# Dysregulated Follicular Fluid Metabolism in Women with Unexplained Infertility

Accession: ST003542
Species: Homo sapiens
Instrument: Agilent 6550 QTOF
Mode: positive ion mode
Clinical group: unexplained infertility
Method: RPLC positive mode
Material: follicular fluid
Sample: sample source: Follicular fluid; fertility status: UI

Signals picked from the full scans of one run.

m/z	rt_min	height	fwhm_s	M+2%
486.7942	18.24	3.5e2	25	-
360.9272	18.24	3.3e2	40	-
174.0531	18.30	9.8e2	253	-
186.9960	18.30	9.2e2	30	-
112.0048	18.30	6.6e2	138	-
129.0663	18.30	6.0e2	20	-
131.0484	18.30	5.9e2	52	-
149.1301	18.30	5.0e2	13	-
138.9604	18.30	4.7e2	31	-
358.8681	18.30	4.4e2	39	-
249.9776	18.30	3.8e2	22	-
313.2681	18.30	3.8e2	17	-
313.2109	18.30	3.8e2	24	-
297.9965	18.30	3.6e2	46	-
221.0204	18.30	3.4e2	17	-
120.0466	18.34	9.8e2	45	-
153.0638	18.34	9.4e2	41	-
240.0815	18.34	7.4e2	105	-
256.0454	18.34	5.9e2	30	-
280.9060	18.34	3.5e2	21	-
144.9797	18.40	9.4e2	17	-
101.0246	18.40	6.6e2	38	-
156.5755	18.40	5.5e2	30	-
133.0613	18.40	5.5e2	31	-
145.9973	18.40	4.2e2	17	-
122.0946	18.40	4.1e2	15	-
663.4438	18.40	3.4e2	40	-
302.9072	18.46	1.1e3	82	-
132.8994	18.46	6.7e2	24	-
195.1181	18.46	5.5e2	35	-
126.0605	18.46	5.4e2	21	-
302.8240	18.46	5.4e2	112	-
120.0293	18.46	4.8e2	33	-
211.0829	18.46	4.6e2	18	-
157.9691	18.46	4.5e2	58	-
312.3210	18.46	3.6e2	33	-
171.0582	18.48	7.0e2	33	-
241.9532	18.48	4.6e2	52	-
521.5039	18.48	4.4e2	78	-
127.1103	18.48	4.3e2	22	-
143.1056	18.48	4.1e2	34	-
178.1048	18.48	4.0e2	43	-
259.0795	18.52	8.5e2	110	-
101.0172	18.52	7.0e2	18	-
185.0261	18.52	7.0e2	88	-
144.0620	18.52	6.7e2	110	-
175.1444	18.52	5.1e2	25	-
264.9233	18.52	4.7e2	11	-
177.1240	18.52	4.0e2	31	-
167.0667	18.58	6.7e2	52	-
179.1395	18.58	5.7e2	52	-
219.0177	18.58	5.4e2	45	-
164.0311	18.58	4.7e2	14	-
334.0186	18.58	4.1e2	18	-
125.0677	18.64	9.4e2	58	-
111.0082	18.64	7.2e2	78	-
172.0143	18.66	1.7e3	28	-
191.1020	18.66	4.8e2	46	-
206.0981	18.66	4.5e2	64	-
160.0015	18.66	4.2e2	21	-
214.0742	18.66	4.1e2	14	-
161.1299	18.66	3.7e2	14	-
225.1446	18.66	3.7e2	38	-
190.0433	18.70	6.0e2	45	-
117.9897	18.70	5.7e2	50	-
256.0415	18.70	4.6e2	14	-
241.9519	18.70	3.6e2	38	-
184.0604	18.70	3.0e2	20	-
165.0516	18.76	9.3e2	226	-
229.0626	18.76	7.9e2	72	-
164.9207	18.76	7.5e2	25	-
200.0867	18.76	6.6e2	29	-
234.0738	18.76	5.8e2	105	-
183.9106	18.76	5.1e2	137	-
149.9969	18.76	4.8e2	14	-
131.9958	18.76	4.6e2	38	-
255.1049	18.76	4.6e2	33	-
161.0121	18.76	4.5e2	14	-
145.0330	18.76	4.4e2	35	-
345.0190	18.76	4.1e2	17	-
223.1657	18.76	4.1e2	44	-
123.0179	18.76	3.0e2	18	-
122.0469	18.82	1.6e3	118	-
146.0589	18.82	1.1e3	76	-
194.0089	18.82	6.8e2	137	-
256.0445	18.82	6.4e2	63	-
100.5309	18.82	6.2e2	71	-
204.8850	18.82	5.4e2	124	-
300.8281	18.82	5.2e2	53	-
281.0880	18.82	5.0e2	45	-
117.9532	18.82	4.1e2	68	-
221.0208	18.82	4.0e2	23	-
170.0454	18.86	9.9e2	138	-
127.0713	18.86	9.3e2	24	-
158.0717	18.86	9.1e2	172	-
141.0888	18.86	5.8e2	59	-
244.8657	18.86	5.7e2	67	-
146.0883	18.86	5.3e2	38	-
304.9053	18.86	4.6e2	90	-
242.8692	18.86	4.3e2	49	-
103.9536	18.86	4.2e2	47	-
238.9906	18.86	3.8e2	33	-
230.0965	18.86	3.7e2	24	-
177.9345	18.86	2.9e2	32	-
110.5395	18.87	1.6e3	63	-
120.0488	18.87	1.4e3	87	-
173.0096	18.87	1.1e3	134	-
127.0553	18.87	1.0e3	59	-
165.0162	18.87	7.0e2	104	-
231.0815	18.87	5.8e2	29	-
254.8948	18.87	5.6e2	127	-
248.9778	18.87	4.9e2	48	-
236.0658	18.87	4.2e2	45	-
250.0548	18.87	4.0e2	32	-
280.2594	18.87	3.7e2	29	-
109.0389	18.94	2.4e3	63	-
133.9826	18.94	1.0e3	164	-
182.0597	18.94	9.3e2	15	-
245.0960	18.94	7.2e2	53	-
128.5553	18.94	6.3e2	90	-
231.0527	18.94	6.0e2	15	-
238.0980	18.94	5.6e2	44	-
326.9118	18.94	3.5e2	27	-
426.6714	18.94	3.4e2	22	-
160.0156	18.94	3.2e2	21	-
120.1000	19.02	6.8e2	88	-
195.0980	19.02	6.5e2	22	-
237.0631	19.02	5.4e2	73	-
205.0399	19.02	5.0e2	20	-
284.9333	19.02	4.8e2	81	-
312.7700	19.02	3.8e2	27	-
108.5404	19.02	3.6e2	25	-
102.0530	19.04	7.9e2	114	-
215.0870	19.04	7.6e2	86	-
227.0731	19.04	6.4e2	32	-
155.0686	19.04	6.3e2	19	-
128.5739	19.04	5.8e2	114	-
161.0090	19.04	5.5e2	16	-
131.9822	19.04	4.5e2	21	-
197.1150	19.04	4.2e2	22	-
360.9470	19.04	3.9e2	22	-
198.1207	19.04	3.5e2	13	-
190.0671	19.06	7.7e2	134	-
129.5512	19.06	6.5e2	181	-
265.0575	19.06	5.9e2	114	-
201.0974	19.06	5.3e2	30	-
174.0698	19.06	5.2e2	18	-
145.9976	19.06	3.8e2	17	-
140.0313	19.07	1.0e3	179	-
131.0124	19.07	7.4e2	90	-
235.0702	19.07	6.6e2	210	-
310.2692	19.07	4.3e2	12	-
178.1053	19.07	4.1e2	27	-
166.0848	19.07	3.4e2	14	-
345.0192	19.15	5.7e2	10	-
135.9661	19.15	5.6e2	156	-
194.8561	19.15	5.2e2	115	-
392.9473	19.15	4.5e2	69	-
428.8343	19.15	4.5e2	12	-
275.0062	19.15	4.4e2	56	-
223.1296	19.15	4.2e2	20	-
332.2260	19.15	3.6e2	16	-
137.0362	19.21	9.4e2	24	-
173.1265	19.21	6.8e2	58	-
200.0900	19.21	6.0e2	12	-
181.9833	19.21	4.3e2	30	-
239.9705	19.22	6.7e2	171	-
301.9616	19.22	5.5e2	59	-
286.9298	19.22	5.2e2	115	-
360.8654	19.22	4.6e2	83	-
263.2327	19.22	3.2e2	14	-
132.8995	19.24	5.5e2	20	-
164.0422	19.24	4.8e2	36	-
242.8686	19.24	4.4e2	14	-
255.2269	19.24	4.0e2	13	-
313.2108	19.24	3.7e2	18	-
312.7704	19.24	3.5e2	25	-
181.0127	19.26	8.9e2	150	-
143.0789	19.26	6.3e2	24	-
227.0772	19.26	5.9e2	16	-
167.0659	19.26	5.7e2	22	-
211.0842	19.26	5.2e2	61	-
253.2118	19.26	5.0e2	164	-
225.1808	19.26	4.8e2	106	-
142.0837	19.26	4.6e2	30	-
183.0611	19.26	4.4e2	19	-
357.0563	19.26	4.1e2	29	-
150.0887	19.26	3.9e2	32	-
160.0009	19.26	3.9e2	20	-
236.0707	19.26	3.6e2	19	-
157.9719	19.27	5.2e2	30	-
140.9859	19.27	5.1e2	42	-
167.1397	19.27	4.3e2	35	-
145.0984	19.27	4.1e2	51	-
231.0239	19.27	3.8e2	27	-
297.2371	19.27	3.6e2	27	-
231.0496	19.34	6.7e2	36	-
164.0317	19.34	5.6e2	22	-
129.9698	19.34	4.9e2	35	-
223.0884	19.34	4.5e2	93	-
